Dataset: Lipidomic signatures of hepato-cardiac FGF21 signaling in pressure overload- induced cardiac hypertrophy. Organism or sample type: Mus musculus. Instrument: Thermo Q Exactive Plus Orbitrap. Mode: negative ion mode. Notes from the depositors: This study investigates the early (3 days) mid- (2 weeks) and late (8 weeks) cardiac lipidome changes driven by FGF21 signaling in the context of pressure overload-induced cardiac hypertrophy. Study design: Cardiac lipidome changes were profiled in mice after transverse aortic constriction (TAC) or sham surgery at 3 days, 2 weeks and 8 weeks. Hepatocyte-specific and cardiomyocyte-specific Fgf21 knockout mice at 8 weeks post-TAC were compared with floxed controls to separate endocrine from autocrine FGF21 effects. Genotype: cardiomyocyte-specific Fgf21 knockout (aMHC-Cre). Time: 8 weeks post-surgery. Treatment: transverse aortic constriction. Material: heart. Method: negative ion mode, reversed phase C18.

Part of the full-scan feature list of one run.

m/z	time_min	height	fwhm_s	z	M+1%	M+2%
206.9879	16.52	6.1e4	44	-	-	-
691.0426	16.52	6.1e4	21	-	-	-
158.8920	16.54	3.4e5	60	-	-	-
219.8781	16.54	1.8e5	15	-	-	-
180.8894	16.54	6.1e4	81	-	-	-
248.9956	16.54	5.9e4	31	-	-	-
160.8851	16.55	1.7e5	94	-	-	-
164.9958	16.55	6.0e4	54	-	-	-
327.1917	16.56	6.1e4	15	-	-	-
559.0218	16.57	5.9e4	10	-	-	-
221.8783	16.58	1.0e5	34	-	-	-
232.9296	16.58	6.3e4	103	-	-	-
175.8878	16.60	9.4e4	66	-	-	-
551.0337	16.60	8.2e4	55	-	-	-
300.9921	16.60	7.7e4	74	-	-	-
591.0480	16.60	5.9e4	80	-	-	-
579.0283	16.61	7.7e4	139	-	-	-
245.0042	16.61	7.0e4	36	-	-	-
176.8584	16.63	3.2e5	15	-	-	-
633.0380	16.63	6.7e4	59	-	-	-
230.9883	16.63	6.2e4	9	-	-	-
647.0537	16.63	5.9e4	26	-	-	-
155.8645	16.64	8.2e4	16	-	-	-
601.0312	16.64	7.6e4	96	-	-	-
539.0352	16.64	6.2e4	36	-	-	-
235.1450	16.66	9.4e4	132	-	-	-
189.8605	16.66	6.3e4	4	-	-	-
517.0312	16.66	6.2e4	53	-	-	-
261.1247	16.66	6.2e4	5	-	-	-
203.0819	16.67	6.3e4	11	-	-	-
221.0927	16.68	7.7e4	10	-	-	-
265.1560	16.68	6.4e4	11	-	-	-
385.0314	16.70	6.7e4	11	-	-	-
371.0153	16.72	9.7e4	20	-	-	-
455.0145	16.72	8.7e4	240	-	-	-
367.0042	16.72	7.3e4	46	-	-	-
174.8279	16.72	6.9e4	12	-	-	-
661.0322	16.72	6.2e4	55	-	-	-
381.0202	16.73	6.7e4	60	-	-	-
595.0232	16.75	6.2e4	70	-	-	-
607.0602	16.75	6.2e4	46	-	-	-
315.0280	16.75	6.0e4	14	-	-	-
395.0156	16.76	6.1e4	43	-	-	-
655.0611	16.76	6.0e4	12	-	-	-
161.8884	16.79	7.5e4	92	-	-	-
205.0086	16.79	7.0e4	37	-	-	-
255.0262	16.80	6.4e4	10	-	-	-
230.9875	16.83	7.6e4	10	-	-	-
187.9409	16.84	6.0e4	124	-	-	-
347.0141	16.84	5.9e4	22	-	-	-
176.8584	16.85	2.9e5	9	-	-	-
321.0184	16.86	8.3e4	156	-	-	-
235.9306	16.86	7.4e4	81	-	-	-
844.5972	16.86	6.4e4	12	-	-	-
641.0453	16.86	6.0e4	34	-	-	-
201.8583	16.88	1.1e5	78	-	-	-
335.8569	16.88	8.4e4	60	-	-	-
483.0459	16.88	6.5e4	90	-	-	-
245.0043	16.89	7.0e4	20	-	-	-
391.0024	16.94	6.5e4	50	-	-	-
230.1031	16.94	6.1e4	26	-	-	-
327.0079	16.95	7.2e4	5	-	-	-
675.0477	16.95	6.7e4	28	-	-	-
212.9974	16.98	7.9e4	35	-	-	-
162.8873	16.98	6.3e4	63	-	-	-
465.0183	16.99	8.4e4	191	-	-	-
519.0271	17.00	7.7e4	126	-	-	-
236.9301	17.01	1.8e5	95	-	-	-
164.8880	17.01	9.3e4	28	-	-	-
541.0512	17.01	7.0e4	79	-	-	-
261.7754	17.05	7.6e4	71	-	-	-
286.1413	17.05	6.8e4	177	-	-	-
174.8279	17.05	6.0e4	13	-	-	-
459.0279	17.05	6.0e4	9	-	-	-
176.8584	17.06	2.8e5	24	-	-	-
150.8884	17.06	2.1e5	129	-	-	-
844.5968	17.06	6.4e4	116	-	-	-
271.0213	17.06	6.2e4	49	-	-	-
248.9957	17.07	6.3e4	27	-	-	-
221.0243	17.08	7.9e4	137	-	-	-
451.0029	17.09	7.5e4	82	-	-	-
222.9995	17.09	7.1e4	68	-	-	-
245.0041	17.14	6.8e4	3	-	-	-
178.8874	17.15	1.3e5	94	-	-	-
258.9010	17.18	8.5e4	69	-	-	-
218.8774	17.19	9.2e4	9	-	-	-
481.0133	17.19	7.8e4	41	-	-	-
639.0666	17.19	5.9e4	22	-	-	-
843.5939	17.20	9.5e4	130	-	-	-
319.8177	17.20	6.8e4	22	-	-	-
295.1378	17.20	6.7e4	14	-	-	-
321.8148	17.22	7.2e4	64	-	-	-
198.8637	17.22	5.9e4	41	-	-	-
317.0068	17.23	6.3e4	10	-	-	-
657.0572	17.26	6.3e4	55	-	-	-
597.0192	17.26	6.1e4	49	-	-	-
449.0072	17.28	6.5e4	8	-	-	-
267.0065	17.29	7.1e4	215	-	-	-
427.0213	17.30	6.0e4	13	-	-	-
335.0142	17.43	6.0e4	105	-	-	-
515.0153	17.46	6.4e4	75	-	-	-
509.0445	17.46	6.4e4	58	-	-	-
230.9880	17.47	6.2e4	19	-	-	-
276.9917	17.47	6.0e4	44	-	-	-
218.8773	17.49	9.2e4	12	-	-	-
245.0043	17.49	8.0e4	12	-	-	-
212.9974	17.51	7.5e4	34	-	-	-
399.0106	17.51	7.1e4	104	-	-	-
331.0230	17.52	6.5e4	20	-	-	-
659.0362	17.52	6.1e4	82	-	-	-
417.0176	17.53	7.5e4	205	-	-	-
445.0322	17.53	7.2e4	130	-	-	-
637.0508	17.54	6.0e4	5	-	-	-
289.0115	17.56	6.5e4	3	-	-	-
657.0571	17.57	6.5e4	84	-	-	-
453.0186	17.58	7.0e4	94	-	-	-
176.8585	17.63	3.0e5	67	-	-	-
158.8920	17.63	2.6e5	18	-	-	-
353.0247	17.63	9.6e4	86	-	-	-
307.0026	17.63	7.9e4	66	-	-	-
643.0413	17.63	7.8e4	295	-	-	-
171.0064	17.63	6.2e4	10	-	-	-
298.9964	17.63	6.0e4	19	-	-	-
746.6152	17.64	1.5e5	46	-	-	-
609.0389	17.64	7.4e4	86	-	-	-
517.0313	17.64	6.2e4	41	-	-	-
289.0120	17.66	8.9e4	12	-	-	-
218.8774	17.70	8.9e4	34	-	-	-
296.9973	17.70	7.0e4	11	-	-	-
655.0611	17.70	5.9e4	26	-	-	-
567.0285	17.72	6.2e4	78	-	-	-
229.0090	17.76	9.0e4	241	-	-	-
487.0206	17.76	7.9e4	80	-	-	-
230.9883	17.76	6.3e4	9	-	-	-
399.0105	17.77	7.2e4	44	-	-	-
509.0444	17.78	6.1e4	52	-	-	-
693.0384	17.78	6.1e4	8	-	-	-
691.0424	17.80	5.9e4	13	-	-	-
291.0076	17.86	1.3e5	161	-	-	-
158.8919	17.87	2.1e5	9	-	-	-
341.0043	17.88	1.2e5	93	-	-	-
333.0186	17.88	9.5e4	9	-	-	-
315.0078	17.88	7.7e4	300	-	-	-
435.0278	17.88	7.0e4	116	-	-	-
427.0415	17.88	6.1e4	29	-	-	-
511.0402	17.90	7.9e4	283	-	-	-
230.9882	17.90	6.6e4	13	-	-	-
461.0440	17.90	6.5e4	11	-	-	-
445.0122	17.90	6.4e4	14	-	-	-
303.0075	17.90	6.4e4	33	-	-	-
647.0534	17.95	6.0e4	55	-	-	-
295.1377	17.95	5.9e4	18	-	-	-
172.8309	17.96	6.1e4	66	-	-	-
199.8502	18.00	8.3e4	7	-	-	-
208.8485	18.02	1.8e5	87	-	-	-
175.0867	18.02	6.0e4	45	-	-	-
367.0205	18.03	6.1e4	51	-	-	-
164.9958	18.03	6.0e4	73	-	-	-
276.9917	18.04	6.4e4	23	-	-	-
158.8919	18.06	2.1e5	12	-	-	-
557.0257	18.06	6.0e4	47	-	-	-
193.8148	18.07	6.3e4	63	-	-	-
183.0085	18.08	6.6e4	5	-	-	-
222.8294	18.08	6.2e4	20	-	-	-
403.0216	18.09	8.0e4	71	-	-	-
391.0025	18.09	6.0e4	75	-	-	-
274.9961	18.10	6.9e4	137	-	-	-
245.0042	18.11	6.6e4	8	-	-	-
230.9881	18.11	6.4e4	5	-	-	-
162.8379	18.13	7.0e4	125	-	-	-
163.8392	18.13	6.5e4	48	-	-	-
212.9974	18.14	8.1e4	24	-	-	-
385.0315	18.14	6.9e4	90	-	-	-
169.0071	18.14	6.3e4	153	-	-	-
597.0560	18.16	5.9e4	94	-	-	-
218.8774	18.17	7.1e4	8	-	-	-
601.0311	18.17	6.0e4	81	-	-	-
387.0269	18.18	1.0e5	101	-	-	-
358.9958	18.18	6.1e4	46	-	-	-
565.0493	18.19	6.8e4	147	-	-	-
295.0014	18.19	5.9e4	11	-	-	-
199.8503	18.20	9.5e4	13	-	-	-
627.0294	18.20	6.6e4	103	-	-	-
563.0165	18.20	6.2e4	8	-	-	-
399.0268	18.22	6.1e4	40	-	-	-
183.0086	18.22	5.9e4	5	-	-	-
180.9884	18.27	9.7e4	99	-	-	-
158.8919	18.28	1.9e5	6	-	-	-
199.8502	18.28	7.7e4	9	-	-	-
224.9952	18.29	7.6e4	72	-	-	-
230.9880	18.29	7.3e4	12	-	-	-
218.8773	18.29	6.6e4	8	-	-	-
315.0280	18.33	6.7e4	6	-	-	-
245.0043	18.35	6.1e4	32	-	-	-
158.8919	18.37	1.7e5	8	-	-	-
212.9974	18.37	9.0e4	15	-	-	-
305.0233	18.37	8.7e4	84	-	-	-
623.0545	18.37	6.9e4	87	-	-	-
425.2589	18.37	6.5e4	16	-	-	-
336.9936	18.39	6.6e4	11	-	-	-
575.0350	18.39	6.0e4	12	-	-	-
289.0120	18.42	9.2e4	8	-	-	-
160.8409	18.42	6.8e4	159	-	-	-
525.0192	18.42	5.9e4	12	-	-	-
199.8501	18.43	8.3e4	3	-	-	-
675.0477	18.43	6.3e4	99	-	-	-
176.8584	18.44	2.6e5	14	-	-	-
276.9917	18.47	6.0e4	12	-	-	-
199.8503	18.48	8.4e4	17	-	-	-
435.0278	18.48	6.0e4	15	-	-	-
615.0465	18.49	8.1e4	76	-	-	-
230.9878	18.50	7.9e4	11	-	-	-
453.0185	18.50	6.6e4	19	-	-	-
839.6202	18.51	6.6e4	130	-	-	-
183.0088	18.51	6.5e4	7	-	-	-
597.0188	18.51	6.0e4	35	-	-	-
158.8919	18.52	1.6e5	6	-	-	-
399.0105	18.54	7.6e4	20	-	-	-
162.9977	18.55	9.2e4	135	-	-	-
451.0030	18.55	6.2e4	22	-	-	-
410.1626	18.56	2.3e5	108	-	-	-
158.8918	18.56	2.0e5	3	-	-	-
415.0217	18.56	9.6e4	130	-	-	-
289.0118	18.56	7.2e4	10	-	-	-
264.9909	18.56	6.6e4	142	-	-	-
271.0213	18.60	7.0e4	54	-	-	-
515.0151	18.60	6.7e4	64	-	-	-
295.1378	18.60	6.3e4	42	-	-	-
328.1840	18.61	7.5e4	27	-	-	-
319.0027	18.61	7.5e4	158	-	-	-
427.0215	18.61	5.9e4	7	-	-	-
479.0341	18.62	8.3e4	162	-	-	-
317.0071	18.62	6.1e4	19	-	-	-
746.6078	18.63	2.4e5	59	1	67	-
860.5919	18.63	1.4e5	131	-	-	-
159.0845	18.65	1.1e5	30	-	-	-
425.1105	18.65	8.2e4	57	-	-	-
221.0242	18.65	7.6e4	9	-	-	-
507.0285	18.65	6.4e4	40	-	-	-
461.0436	18.65	6.3e4	14	-	-	-
295.0014	18.65	6.3e4	15	-	-	-
226.9945	18.66	1.2e5	150	-	-	-
659.3433	18.66	9.6e4	35	-	-	-
1044.8583	18.66	9.0e4	45	-	-	-
389.0062	18.66	7.4e4	184	-	-	-
175.0867	18.66	7.0e4	21	-	-	-
429.0372	18.66	6.2e4	80	-	-	-
230.9874	18.66	6.0e4	11	-	-	-
557.0256	18.66	6.0e4	23	-	-	-
589.0320	18.67	6.4e4	36	-	-	-
673.3587	18.69	8.1e4	25	-	-	-
176.8584	18.70	2.6e5	21	-	-	-
313.1651	18.70	2.2e5	72	-	-	-
212.1035	18.70	1.3e5	79	-	-	-
268.9858	18.70	7.3e4	183	-	-	-
433.0488	18.70	6.0e4	42	-	-	-
327.1808	18.71	2.6e5	68	-	-	-
183.0088	18.71	7.0e4	11	-	-	-
341.1964	18.72	1.4e5	60	-	-	-
382.1315	18.72	1.1e5	82	-	-	-
645.3278	18.72	7.9e4	32	-	-	-
726.6454	18.72	6.6e4	34	-	-	-
603.0479	18.72	6.3e4	44	-	-	-
413.0060	18.72	6.0e4	11	-	-	-
575.0534	18.73	6.9e4	135	-	-	-
473.2831	18.75	7.9e4	28	-	-	-
321.2111	18.75	6.3e4	15	-	-	-
293.1799	18.76	3.1e5	65	-	-	-
242.1761	18.76	8.5e4	56	-	-	-
230.9881	18.76	7.3e4	13	-	-	-
467.0341	18.76	6.6e4	161	-	-	-
501.0364	18.77	7.6e4	58	-	-	-
453.0187	18.77	6.0e4	20	-	-	-
381.2325	18.78	1.0e5	69	-	-	-
595.0405	18.78	5.9e4	14	-	-	-
742.6329	18.79	2.2e5	45	-	-	-
396.1468	18.79	1.8e5	106	-	-	-
424.1785	18.79	1.3e5	53	-	-	-
764.6079	18.79	1.0e5	56	-	-	-
183.0077	18.79	7.3e4	20	-	-	-
193.8148	18.79	6.3e4	21	-	-	-
221.0927	18.79	5.9e4	38	-	-	-
307.1955	18.80	7.1e4	67	-	-	-
1011.7822	18.80	7.0e4	29	-	-	-
205.0976	18.80	6.5e4	77	-	-	-
353.2011	18.81	2.3e5	72	-	-	-
725.6426	18.81	1.7e5	32	-	-	-
234.9997	18.81	7.1e4	34	-	-	-
299.1492	18.82	1.1e5	59	-	-	-
425.2587	18.82	6.0e4	30	-	-	-
279.1639	18.83	3.2e5	58	1	21	-
243.0774	18.83	2.7e5	69	-	-	-
326.1843	18.83	1.5e5	52	-	-	-
353.2162	18.83	1.3e5	49	-	-	-
1025.7978	18.83	8.9e4	19	1	78	-
1027.8678	18.83	8.3e4	39	-	-	-
411.0948	18.83	7.3e4	58	-	-	-
309.1748	18.85	2.9e5	74	1	22	-
337.2064	18.85	1.5e5	68	-	-	-
397.2272	18.85	1.3e5	29	-	-	-
743.6363	18.85	1.1e5	56	-	-	-
609.5584	18.85	1.0e5	20	-	-	-
477.0383	18.85	9.2e4	13	-	-	-
323.1693	18.85	8.0e4	31	-	-	-
332.9985	18.85	7.9e4	57	-	-	-
367.2319	18.85	7.5e4	31	-	-	-
735.5828	18.85	7.2e4	40	-	-	-
397.0313	18.85	7.2e4	132	-	-	-
609.0388	18.85	6.9e4	69	-	-	-
653.0451	18.85	6.9e4	14	-	-	-
245.0044	18.85	6.8e4	19	-	-	-
254.0059	18.85	6.5e4	149	-	-	-
673.0518	18.85	6.4e4	38	-	-	-
275.1406	18.85	6.3e4	11	-	-	-
729.6165	18.86	3.2e5	33	1	65	13
297.1468	18.86	2.8e5	66	-	-	-
726.6474	18.86	7.9e4	5	-	-	-
451.0394	18.86	7.6e4	61	-	-	-
718.5752	18.86	6.3e4	25	-	-	-
515.0153	18.86	6.3e4	27	-	-	-
279.1717	18.87	1.3e5	33	-	-	-
425.0260	18.88	6.2e4	10	-	-	-
1045.8613	18.89	6.1e4	66	-	-	-
207.0114	18.90	2.4e5	86	-	-	-
210.8480	18.90	1.9e5	6	-	-	-
581.5272	18.90	1.1e5	23	-	-	-
513.0194	18.90	7.6e4	76	-	-	-
317.0055	18.90	6.9e4	6	-	-	-
571.0414	18.90	6.8e4	45	-	-	-
619.0425	18.90	6.5e4	9	-	-	-
1028.8694	18.90	6.2e4	33	-	-	-
335.0141	18.91	6.9e4	16	-	-	-
475.0225	18.91	6.9e4	19	-	-	-
651.0496	18.91	6.1e4	9	-	-	-
605.0636	18.93	6.0e4	47	-	-	-
208.8486	18.95	9.0e4	6	-	-	-
459.0481	18.95	6.6e4	13	-	-	-
587.0359	18.95	5.9e4	14	-	-	-
181.0530	18.96	1.0e5	51	-	-	-
431.0167	18.96	1.0e5	10	-	-	-
395.0355	18.96	9.2e4	12	-	-	-
509.0445	18.96	7.9e4	34	-	-	-
345.0387	18.96	7.8e4	5	-	-	-
409.0144	18.96	6.5e4	5	-	-	-
635.0545	18.96	6.4e4	5	-	-	-
569.0453	18.96	6.3e4	10	-	-	-
563.0164	18.96	6.2e4	43	-	-	-
201.0873	18.97	1.0e5	8	-	-	-
445.0323	18.97	8.9e4	30	-	-	-
300.1571	18.97	8.4e4	6	-	-	-
230.1032	18.97	8.3e4	13	-	-	-
577.0323	18.97	8.2e4	29	-	-	-
289.0120	18.97	8.2e4	27	-	-	-
361.0141	18.97	8.1e4	6	-	-	-
495.0291	18.97	8.0e4	19	-	-	-
591.0479	18.97	7.7e4	12	-	-	-
541.0510	18.97	7.6e4	70	-	-	-
230.9883	18.97	7.3e4	9	-	-	-
169.0071	18.97	7.1e4	25	-	-	-
224.9983	18.97	7.0e4	160	-	-	-
165.0658	18.97	6.9e4	55	-	-	-
409.0514	18.97	6.6e4	15	-	-	-
427.0416	18.97	6.2e4	23	-	-	-
401.0428	18.97	6.1e4	9	-	-	-
187.9410	18.98	3.4e5	6	-	-	-
285.0008	18.98	1.8e5	4	-	-	-
220.9874	18.98	1.7e5	3	-	-	-
317.0071	18.98	1.6e5	5	-	-	-
286.1413	18.98	1.4e5	9	-	-	-
363.0295	18.98	1.3e5	8	-	-	-
176.9972	18.98	1.3e5	5	-	-	-
413.0262	18.98	1.1e5	11	-	-	-
212.9975	18.98	1.1e5	16	-	-	-
249.0192	18.98	1.0e5	3	-	-	-
154.9914	18.98	1.0e5	6	-	-	-
194.9879	18.98	1.0e5	8	-	-	-
195.0067	18.98	9.3e4	5	-	-	-
393.0203	18.98	8.5e4	8	-	-	-
207.0044	18.98	8.5e4	14	-	-	-
239.0145	18.98	8.1e4	26	-	-	-
319.0391	18.98	6.2e4	18	-	-	-
174.0762	18.99	2.3e5	9	-	-	-
267.0101	18.99	2.3e5	3	-	-	-
190.0865	18.99	2.1e5	7	-	-	-
235.0033	18.99	2.0e5	4	-	-	-
258.1098	18.99	1.9e5	5	-	-	-
188.9808	18.99	1.8e5	3	-	-	-
349.0137	18.99	1.8e5	5	-	-	-
219.1134	18.99	1.7e5	268	-	-	-
252.9942	18.99	1.5e5	4	-	-	-
202.9966	18.99	1.4e5	3	-	-	-
381.0202	18.99	1.4e5	7	-	-	-
265.1198	18.99	1.4e5	9	-	-	-
299.0164	18.99	1.4e5	5	-	-	-
272.1257	18.99	1.4e5	7	-	-	-
331.0232	18.99	1.4e5	5	-	-	-
241.0104	18.99	1.3e5	18	-	-	-
186.9979	18.99	1.2e5	170	-	-	-
399.0106	18.99	1.2e5	5	-	-	-
225.0877	18.99	1.2e5	11	-	-	-
